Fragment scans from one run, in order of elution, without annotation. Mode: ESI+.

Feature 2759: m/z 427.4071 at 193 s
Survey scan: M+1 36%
#m/e	Abund %
50.9561	33
60.0469	33
67.0013	33
70.0573	33
72.0844	33
74.0413	33
89.1137	33
125.0757	33
143.1185	33
144.1088	33
157.0996	33
161.1414	33
162.1062	33
164.1399	33
223.0926	33
238.9094	33
258.1319	33
261.1755	33
270.9706	33
277.9365	33
278.6961	33
281.9952	33
283.9408	33
288.3364	33
290.0092	33
299.9048	33
309.1949	33
326.0218	33
338.3054	33
341.0432	33
344.0839	33
348.8553	33
351.0400	33
367.4016	33
391.8675	33
410.3671	100

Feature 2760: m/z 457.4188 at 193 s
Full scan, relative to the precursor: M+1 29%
#m/e	Abund %
46.0044	14
70.0750	14
84.9863	14
95.8898	14
99.9406	14
112.0564	27
113.0568	14
114.0557	14
116.0728	14
123.9325	14
128.1275	14
158.0876	14
181.9691	14
191.9880	14
195.7843	14
203.1437	14
243.0238	14
254.2293	14
256.9411	14
257.9784	14
264.0839	14
264.9159	14
280.9789	14
297.1367	14
300.0825	14
308.8045	14
331.2368	14
336.7692	14
337.0658	14
341.0146	14
344.8351	14
345.2789	14
353.2263	14
357.0427	27
380.3304	27
457.4136	100

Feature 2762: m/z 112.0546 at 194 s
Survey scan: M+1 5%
#m/e	Abund %
40.0162	3
42.0342	7
45.9272	3
52.0210	7
56.0493	3
67.0312	28
68.0151	14
69.0459	7
71.0229	3
82.0453	7
83.0592	10
84.0676	3
91.0545	3
94.0437	17
95.0261	100
96.0688	3
108.9291	3
112.0534	18

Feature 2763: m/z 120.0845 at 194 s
#m/e	Abund %
40.0207	20
41.0082	17
42.0215	20
43.0194	40
44.0506	17
46.0206	17
47.9686	17
51.0244	20
52.0200	40
53.0406	17
56.0493	40
57.0374	17
58.0651	100
59.0772	20
60.0534	17
61.0288	17
61.9246	17
62.9697	17
65.0395	40
66.9472	17
68.0104	17
70.9542	17
73.0037	17
74.0618	17
77.0398	20
78.9224	17
82.0669	17
83.0566	20
86.9277	17
87.9896	17
89.9475	17
93.0338	20
94.0382	17
95.0261	40
102.0946	40
112.0564	40

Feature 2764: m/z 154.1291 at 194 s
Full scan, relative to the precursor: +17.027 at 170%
#m/e	Abund %
43.0287	21
44.0198	21
44.9901	21
46.0168	21
47.0686	21
47.9394	21
50.9280	21
56.0114	21
56.9164	21
58.8959	25
66.9139	21
68.0267	25
69.0108	21
69.9574	21
70.0714	21
71.9509	21
73.9373	21
95.0645	100
99.0028	21
99.9462	21
102.0932	21
103.8830	21
104.8522	21
105.0797	21
105.9270	21
109.0494	25
111.0322	21
112.0638	21
114.9294	25
116.9040	21
119.0241	21
119.8950	21
122.0684	25
124.0812	21
125.1056	21
137.0591	75

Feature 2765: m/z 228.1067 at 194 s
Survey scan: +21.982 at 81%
#m/e	Abund %
95.0261	7
112.0534	100

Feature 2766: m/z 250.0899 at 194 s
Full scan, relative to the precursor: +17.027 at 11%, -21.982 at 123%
#m/e	Abund %
49.9688	10
60.0414	10
87.0811	10
94.0437	20
95.0248	20
101.0634	10
105.9805	10
110.0776	10
112.0549	100
122.1010	20
134.0371	56
136.0721	10
145.0856	10
165.1823	9
166.0685	9
167.1733	9
167.9100	9
168.8254	9
168.9295	9
172.2002	9
172.8518	9
174.1384	9
175.8077	9
177.9216	9
178.1053	9
181.2324	9
183.8889	9
186.0238	9
190.0301	9
191.0564	9
191.1632	20
194.1418	9
195.8118	9
196.8022	9
207.1514	10
246.2506	10

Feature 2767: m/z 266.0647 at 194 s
#m/e	Abund %
53.0396	4
59.0502	4
73.0301	4
82.0300	8
83.0348	4
100.0403	10
113.0479	4
115.0786	4
136.0655	100
137.0690	51
148.0682	4
149.0703	6
150.0586	30
178.0772	4
179.0801	8
218.0831	4
231.0806	4

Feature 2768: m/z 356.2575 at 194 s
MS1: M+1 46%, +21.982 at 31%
#m/e	Abund %
43.0268	10
62.0098	8
85.0303	10
88.8870	10
93.0745	10
98.9777	29
109.0435	10
115.9713	10
135.1197	10
136.0639	39
137.0690	19
137.8979	10
138.8186	10
148.0511	10
150.0706	10
154.8932	10
172.1873	10
194.0244	10
214.9626	19
254.0926	10
254.8952	10
256.9704	100
259.0088	10
268.0750	8
268.2085	8
269.1714	8
269.3375	8
269.8012	8
270.2539	8
271.0099	8
274.9852	19
295.1294	10
296.9502	10
314.7626	10
338.1891	10
344.0187	10

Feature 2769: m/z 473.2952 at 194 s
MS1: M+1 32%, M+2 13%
#m/e	Abund %
49.9906	25
59.0621	50
59.9086	25
70.0679	25
94.0914	25
104.0622	25
131.0729	50
139.9602	25
141.8955	25
147.0150	25
153.0743	25
156.9781	25
161.0112	25
183.1635	50
188.9120	25
202.0875	25
210.8246	25
211.1492	75
217.1440	25
235.7721	25
256.9749	100
263.1461	25
264.2347	25
312.9351	25
317.3485	21
334.2002	25
334.7991	25
342.1939	25
353.0388	25
367.0030	25
370.0435	25
377.1905	25
381.3177	25
388.8022	25
393.9763	25
414.7946	25

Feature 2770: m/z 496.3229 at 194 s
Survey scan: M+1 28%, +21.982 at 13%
#m/e	Abund %
44.0506	100
60.0403	50
62.0618	100
104.1095	100
111.0559	50
151.1020	50
155.0139	50
171.0054	50
184.0757	100
188.0708	50
195.1261	50
203.1658	50
216.0685	50
239.1614	50
256.9794	50
265.0394	50
300.7767	50
314.1894	50
335.0511	50
336.1376	50
338.9830	100
355.3080	100
364.7450	50
365.2068	50
369.7814	50
372.9663	50
376.7894	50
383.2907	50
414.9635	50
420.2536	50
435.2599	50
452.8952	50
473.4183	50
478.3419	50
479.3322	50
486.3142	50

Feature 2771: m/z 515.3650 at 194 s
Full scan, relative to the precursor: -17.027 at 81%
#m/e	Abund %
84.0483	33
89.0647	33
101.0747	33
130.0500	33
136.0688	33
143.0210	67
144.8910	33
166.0612	33
169.0702	33
181.9994	33
189.9255	33
193.7895	33
211.8032	33
213.0957	67
230.1224	67
231.1020	100
240.2450	33
256.9794	33
258.1929	33
259.1784	33
268.2407	33
304.6964	33
331.1933	33
338.9675	33
340.1873	33
342.3915	33
355.3027	33
360.1217	33
363.9268	33
365.9296	33
369.2519	33
372.0305	33
375.8216	33
395.0650	33
406.8048	33
414.9835	33

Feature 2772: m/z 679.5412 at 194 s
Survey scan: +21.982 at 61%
#m/e	Abund %
123.9372	17
184.0776	17
190.1037	17
297.6820	17
416.1610	15
416.3761	15
419.2430	15
424.2301	15
426.3923	15
428.0189	15
429.9721	15
463.5355	17
480.7332	15
481.2448	15
481.3558	15
482.7412	15
483.4919	15
483.9988	15
485.2054	15
485.8650	15
486.5436	15
488.8962	15
490.2271	15
508.6024	17
525.5358	17
527.4384	17
547.0671	17
560.2346	17
567.3188	17
580.4555	17
582.8009	17
593.6090	17
598.8456	35
641.8833	17
661.5219	17
679.5426	100

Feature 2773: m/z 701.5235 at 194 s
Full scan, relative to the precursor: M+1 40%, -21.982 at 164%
#m/e	Abund %
47.9695	50
71.0442	50
81.0820	50
95.1289	50
116.9420	50
128.0957	50
154.0025	50
159.0131	50
163.8879	50
180.0009	100
184.0700	50
212.2370	50
230.9311	50
250.1607	50
253.8776	50
255.7103	50
275.9276	50
307.8174	50
311.7206	50
314.2965	50
355.0088	50
388.1789	50
410.3130	50
425.4960	50
461.1996	50
498.5202	43
545.6119	50
548.3795	50
548.5868	50
562.6855	50
577.3852	50
581.9124	50
604.8378	50
656.9068	50
657.9374	50
679.5573	100

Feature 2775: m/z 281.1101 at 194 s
#m/e	Abund %
52.9618	10
54.0443	10
54.9823	10
55.9252	10
56.0651	10
92.0577	12
98.9763	12
102.9740	12
121.0349	12
123.0798	12
134.0615	12
136.0655	100
143.8221	12
149.0326	24
150.0328	24
151.0415	12
152.0779	12
154.9404	12
162.0919	12
183.9422	10
190.9301	10
192.0912	10
193.0878	10
193.8052	10
194.9298	24
195.7823	10
198.0997	10
198.9908	12
202.0635	10
203.8956	10
217.0922	12
218.9432	12
221.9626	12
235.8391	12
242.7741	12
263.1826	12

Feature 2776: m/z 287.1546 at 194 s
#m/e	Abund %
59.0632	13
60.0578	100
69.9174	13
76.0770	13
98.9763	13
100.0516	13
108.0318	13
112.0519	39
113.0583	26
126.0584	13
136.0688	13
145.0162	13
160.9328	13
187.0391	11
188.1806	11
188.8174	11
189.0878	11
190.8971	11
191.2196	11
192.1438	11
194.0851	11
194.9357	11
196.9403	11
199.0721	13
199.9276	11
204.8640	11
204.9686	11
208.7748	13
209.9012	11
213.2353	11
215.1316	11
218.0665	11
218.2367	11
236.1154	13
246.0588	13
252.1474	13

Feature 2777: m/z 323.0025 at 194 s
#m/e	Abund %
44.9496	4
59.0643	4
60.0567	9
73.0794	9
98.9763	57
104.9875	4
112.0355	4
115.9093	4
135.0494	4
144.0919	4
172.9627	4
190.9476	4
201.0220	4
207.1898	4
209.0144	4
209.8666	4
210.8817	4
216.0003	4
217.1357	4
217.8570	4
218.9099	4
221.7867	4
222.1050	4
222.9205	4
224.1349	4
225.0026	4
226.0706	4
240.7986	4
240.9927	100
241.1302	4
242.9756	4
244.1314	4
252.8799	4
259.0110	9
275.8248	4
306.1947	13

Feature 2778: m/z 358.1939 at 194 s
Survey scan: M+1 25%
#m/e	Abund %
85.0368	3
86.1015	9
87.0234	3
96.9247	3
98.9791	16
112.0519	3
120.9113	3
145.8178	3
151.1175	3
167.1751	3
176.7967	6
181.2191	3
214.9585	12
215.8454	3
219.9696	3
229.0470	3
240.9971	6
241.9646	3
256.9772	100
258.9522	3
268.1049	3
274.9829	9
298.9029	3
328.0499	3
341.1055	9

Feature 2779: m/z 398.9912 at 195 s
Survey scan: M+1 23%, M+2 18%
#m/e	Abund %
46.9520	12
57.0703	12
59.0643	12
66.9242	12
82.9465	12
98.9777	23
111.0485	12
172.9516	12
180.9865	12
184.0776	23
206.0969	12
208.2674	12
210.1599	12
214.9626	12
232.9516	12
256.9817	100
267.9462	10
270.1384	10
272.9731	12
281.8890	10
283.9882	10
284.1066	10
285.8931	12
293.7524	12
296.9478	12
302.1554	10
302.7395	10
303.8507	10
304.0810	10
304.7259	10
305.6957	10
321.2107	12
333.9921	12
340.9212	35
353.1233	23
384.6869	12

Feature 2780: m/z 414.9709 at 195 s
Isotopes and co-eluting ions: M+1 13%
#m/e	Abund %
72.0832	5
91.0585	5
119.0885	100
133.0643	5
135.0837	5
136.0606	5
214.9626	5
245.8957	5
256.9727	36
280.1080	5

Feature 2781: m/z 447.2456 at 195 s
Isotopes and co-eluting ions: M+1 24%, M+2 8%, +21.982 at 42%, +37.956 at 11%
#m/e	Abund %
86.0976	100
119.0870	4
146.0691	4
157.1366	6
161.0986	9
174.0642	4
185.1354	13
274.1841	4
287.1515	16

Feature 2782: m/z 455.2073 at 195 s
#m/e	Abund %
86.1028	7
112.0534	100
214.9667	5
228.1079	5
287.1491	5
372.9582	5

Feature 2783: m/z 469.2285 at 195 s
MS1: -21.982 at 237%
#m/e	Abund %
82.8927	3
112.0564	5
136.0672	3
137.0657	3
153.0343	3
192.1340	3
260.8622	3
281.1391	5
286.0357	3
301.3302	3
307.1422	3
320.7449	3
327.1418	5
336.1917	3
352.1837	5
353.8393	2
354.0879	2
357.0267	2
358.0338	2
358.8028	2
359.2022	2
360.3885	2
361.0050	2
364.0072	3
365.8705	2
369.8867	3
370.1868	2
372.7628	2
380.1797	5
398.1942	27
398.3400	3
423.0182	3
451.1920	3
455.4140	3
467.0672	3
469.2231	100

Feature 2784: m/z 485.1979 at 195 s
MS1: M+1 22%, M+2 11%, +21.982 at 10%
#m/e	Abund %
51.0053	33
129.1189	33
161.9560	33
185.0838	33
186.0506	33
227.0690	33
228.9896	33
253.7231	33
263.9401	33
281.8347	33
302.7591	33
312.1425	33
313.3430	29
314.2068	29
317.3860	29
319.2064	29
323.1909	29
323.3906	29
323.7546	29
337.2645	33
352.1811	67
368.1374	29
370.4167	33
372.0522	33
386.8565	33
389.7338	33
396.1216	33
398.1913	33
411.1989	33
433.9913	33
434.1201	33
441.1939	33
444.7759	33
445.0872	33
467.1796	67
469.2353	100

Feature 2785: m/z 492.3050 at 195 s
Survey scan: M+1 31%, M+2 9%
#m/e	Abund %
86.0989	100
136.0623	14
146.0708	14
157.1295	7
161.1004	14
174.0642	7
175.1654	7
185.1354	21
259.1581	14
265.8179	7
274.1865	14
282.0188	7
283.1291	7
286.9944	7
287.1468	64
304.9492	7
307.7953	6
308.9156	6
309.8426	7
310.6892	6
311.8000	6
314.1570	7
324.8733	7
326.7479	7
354.0561	6
354.1751	6
358.2014	28
360.1137	7
368.0996	7
371.9492	7
416.8436	7
429.2060	7
431.1969	7
432.9380	7
451.2906	7
485.1899	28

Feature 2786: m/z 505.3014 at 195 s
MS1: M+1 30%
#m/e	Abund %
42.0342	15
53.9854	15
59.0621	100
90.0395	15
93.0745	15
104.9184	15
123.9591	15
126.1325	15
127.0782	15
127.8302	15
194.8474	15
200.1383	15
266.9763	15
282.9991	15
287.1491	62
293.0832	15
356.3791	15
360.2364	15
377.9907	13
378.9886	13
385.1805	13
385.8234	13
385.9532	13
386.2542	13
387.1192	13
387.7139	13
387.8772	13
388.1512	13
390.0668	13
398.3708	15
403.3427	15
406.2466	15
437.8469	15
446.1077	15
448.8041	15
505.2989	31

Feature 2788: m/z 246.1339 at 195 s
#m/e	Abund %
83.9106	50
84.9968	50
98.0781	100
99.9562	50
103.0626	50
103.9577	50
113.0092	50
121.0058	50
124.9769	50
135.1199	50
136.9113	50
157.1122	50
165.0471	50
166.1122	43
166.8103	43
169.1820	43
173.8291	43
178.8792	50
180.0257	43
184.9866	100
185.2141	43
186.8127	43
189.8387	43
190.1234	43
208.8380	50
223.8703	50
224.0932	50
224.2573	100
225.1674	50
225.8512	50
226.1090	100
226.9021	100
227.1901	50
228.0488	50
230.9721	50
237.0020	50

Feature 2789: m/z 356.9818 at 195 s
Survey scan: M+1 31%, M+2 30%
#m/e	Abund %
40.9597	33
86.0365	33
98.9792	67
99.9660	33
100.8927	33
115.0426	33
120.1400	33
121.0691	33
126.0049	33
128.0132	33
138.9646	33
154.9389	33
185.8573	33
198.9356	33
205.0474	33
214.9568	100
227.8579	33
228.0701	33
240.9800	33
246.1275	33
254.8642	33
255.1605	33
256.9821	33
257.9698	33
268.8492	33
281.1773	33
285.2191	33
288.0433	33
296.9458	33
297.9565	33
311.9966	33
312.2225	33
314.9651	33
326.2634	33
337.0844	33
341.7968	33

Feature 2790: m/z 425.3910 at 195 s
#m/e	Abund %
42.0389	50
60.0274	50
71.9927	43
86.0978	50
87.0523	50
111.8617	50
144.1006	50
155.1017	50
161.1328	50
182.0187	50
203.9481	50
243.8486	50
265.1519	100
281.1396	50
282.2482	50
282.9782	50
290.2299	50
304.0423	50
305.0159	50
317.0061	50
330.3146	43
335.0620	43
335.3476	43
336.0711	43
336.2567	43
336.9580	43
341.2929	50
347.3430	50
357.0857	50
361.0563	50
365.3524	50
365.9785	50
392.1631	50
396.1837	50
402.0151	50
408.3745	100

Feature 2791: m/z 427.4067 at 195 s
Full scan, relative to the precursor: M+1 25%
#m/e	Abund %
40.9184	33
51.0295	33
53.9617	33
57.0661	33
63.0244	33
69.8776	33
72.0869	100
76.8809	33
79.0637	33
84.0807	33
106.1168	33
109.0672	33
112.0506	33
113.8504	33
124.0344	33
126.0933	33
144.1073	33
146.0099	33
153.1284	33
161.1328	67
193.1643	33
210.8780	33
216.9269	33
218.2288	33
219.0309	33
233.9268	33
253.1865	33
254.1781	33
294.6906	33
310.1895	33
315.8286	33
334.7842	33
352.8070	33
353.8505	33
367.3833	67
410.3792	100

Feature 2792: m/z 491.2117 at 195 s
#m/e	Abund %
163.9566	20
165.0254	20
168.0742	20
176.1212	20
181.8026	20
184.0722	20
184.2285	20
193.9346	20
204.0705	20
215.1794	20
236.1762	20
245.2464	20
248.7605	20
249.0908	20
252.8356	40
259.7719	20
261.1214	20
275.1442	20
277.1503	20
293.7553	20
300.0464	20
300.1803	20
308.9952	20
310.8855	20
315.2495	20
317.2739	20
321.6924	20
325.1905	20
333.1584	20
343.9124	20
346.6675	20
352.1922	20
356.0958	20
368.0598	20
427.6911	40
491.2085	100

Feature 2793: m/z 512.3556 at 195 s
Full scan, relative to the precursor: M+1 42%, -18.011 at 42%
#m/e	Abund %
104.1140	75
121.0985	25
130.0278	25
132.1727	25
133.9657	25
173.1238	25
177.8300	25
184.0779	100
197.1655	25
202.8217	25
206.0226	25
209.2363	25
230.0652	25
235.0933	25
265.0513	25
269.1119	25
278.7881	25
287.8073	25
290.1581	25
295.3230	25
295.8691	25
296.7666	25
302.9234	25
314.0429	25
329.2529	25
339.2967	25
353.0050	25
357.7473	25
366.9498	25
369.9360	25
374.8094	25
379.3039	50
380.1693	25
393.0932	25
395.0181	25
411.0713	50

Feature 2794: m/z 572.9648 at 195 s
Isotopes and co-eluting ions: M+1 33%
#m/e	Abund %
59.0622	80
167.1935	20
171.1895	20
172.8632	20
177.0101	20
184.0741	40
197.9398	20
200.9108	20
201.1718	20
206.0690	20
216.7552	20
217.0781	20
227.9449	20
230.8503	20
237.8032	20
249.0465	20
256.9843	20
265.1176	40
265.2183	20
269.9171	20
331.8745	20
398.4669	20
414.9670	100
417.8204	40
422.9726	40
428.8545	40
472.0807	20
481.5139	20
482.1524	20
483.0014	20
490.4612	20
491.0808	20
494.1783	20
504.1094	20
504.8669	20
524.9440	40

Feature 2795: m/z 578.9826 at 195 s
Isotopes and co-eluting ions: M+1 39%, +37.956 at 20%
#m/e	Abund %
161.9473	25
173.0536	25
184.7955	25
190.8780	25
202.1058	25
213.8681	25
215.1608	25
215.8643	25
219.8803	25
224.9229	25
229.9778	25
231.9856	25
239.0444	25
239.7859	25
257.1421	25
262.0989	25
263.0006	25
263.7761	25
265.1199	25
266.0979	25
267.2202	25
268.0386	25
270.9340	25
338.9887	100
468.5605	25
474.1379	25
474.4960	25
474.9247	25
478.8869	25
484.8192	25
490.3990	25
490.9594	25
495.0471	25
496.0451	25
496.9720	75
572.8799	50

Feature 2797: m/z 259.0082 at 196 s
#m/e	Abund %
42.9992	25
43.9546	21
64.9479	25
72.0440	25
98.9792	100
100.9732	25
107.9049	25
110.0631	50
130.0566	25
138.9414	25
154.9407	25
158.9336	25
165.8786	21
166.1647	21
167.0700	21
167.8775	21
169.0668	21
171.8153	21
172.9500	21
173.2089	25
173.9365	21
180.1615	21
180.9679	21
183.0402	21
184.0683	21
185.1243	21
185.7826	21
190.8993	25
191.8890	21
196.1958	21
196.8183	21
196.9485	21
199.1359	21
202.1797	21
202.9017	21
203.9681	21

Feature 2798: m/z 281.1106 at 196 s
#m/e	Abund %
59.0622	13
64.9003	6
85.0305	6
86.0782	6
97.0674	6
102.9642	6
105.0021	6
119.0396	13
136.0641	100
138.9646	6
148.0616	6
148.8647	6
149.0242	13
150.0313	13
151.0314	19
151.8061	6
152.0781	6
152.9163	6
162.0403	6
165.9492	6
178.0775	6
181.0889	6
182.8672	6
183.1980	6
184.8528	6
186.0969	6
187.0298	6
196.9722	6
198.9891	13
200.7594	6
202.0658	6
202.7957	6
203.0579	6
204.0866	6
263.1876	6
281.1089	6

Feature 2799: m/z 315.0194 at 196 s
#m/e	Abund %
57.0385	20
71.8854	20
94.8770	20
98.9778	100
126.1280	20
152.0712	20
154.9319	60
180.0917	40
186.8165	20
195.1166	40
196.9544	20
202.0758	40
212.9361	20
213.7633	17
213.9216	17
214.2238	17
214.9609	17
215.9056	17
217.1692	17
218.0959	17
221.0363	20
226.2189	17
227.0080	20
228.1040	17
228.8539	17
229.2878	17
230.8119	17
231.0575	17
231.8058	17
232.9326	100
234.7745	20
234.9597	17
235.8459	17
236.0143	20
256.9798	80
297.0766	20

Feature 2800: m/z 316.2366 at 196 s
#m/e	Abund %
72.0845	33
86.0991	100
98.9820	33
127.0499	33
133.8714	33
157.1386	67
165.9619	33
172.9519	33
179.0503	33
182.9394	33
196.9485	33
207.0506	33
207.9494	29
208.0650	29
211.1271	33
212.2517	29
213.0058	29
213.9689	29
214.9691	33
216.1866	29
216.9414	29
218.8001	29
222.1640	33
224.2384	33
226.8513	29
227.0757	29
228.8092	29
229.0963	29
229.9714	33
232.1333	29
232.7825	29
232.9262	33
256.9641	33
276.7363	33
281.0665	33
283.2785	33

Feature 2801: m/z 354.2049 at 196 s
#m/e	Abund %
42.0398	11
59.0622	100
85.0305	11
87.0550	11
130.0646	21
132.0419	11
145.0774	11
148.8922	11
150.0640	21
152.0798	21
156.0394	11
181.1040	11
183.9902	11
184.2152	11
193.0881	11
196.9189	11
197.0984	11
205.9782	11
207.0789	32
223.1118	11
223.9649	11
225.0957	21
235.1213	11
256.2437	11
266.1071	11
267.1283	11
274.2683	11
274.9694	11
275.1278	11
279.1214	11
281.1396	11
285.9197	21
289.9570	11
292.1557	11
312.9058	11
340.9296	11

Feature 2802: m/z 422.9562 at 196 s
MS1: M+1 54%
#m/e	Abund %
53.9607	50
59.0665	50
72.0655	50
81.9029	50
94.8756	50
121.0877	50
143.0347	50
143.8595	50
155.9938	50
180.9906	50
185.1415	50
214.9629	50
220.9778	50
224.1374	50
228.8092	50
232.8383	50
258.9707	50
280.9958	100
283.2194	43
284.3392	100
284.8347	43
286.3214	43
288.1555	50
288.8931	43
292.3142	50
293.1775	50
296.9579	100
303.9345	50
314.9701	50
334.3240	50
336.1871	50
354.1863	50
369.2308	50
373.0673	50
388.3374	50
414.4890	50

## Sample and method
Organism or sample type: Homo sapiens
Instrument: ABI Sciex 6600 TripleTOF
This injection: genotype: YEATS6 knockdown; strain: MCF-7; material: breast cancer cells; sample source: MCF-7 cell; chromatography: Reversed phase; ACQUITY UPLC BEH Amide (100 x 2.1mm,1.7um)
Study: Untargeted metabolomic profile in control and YEATS4 knockdown MCF-7 cells
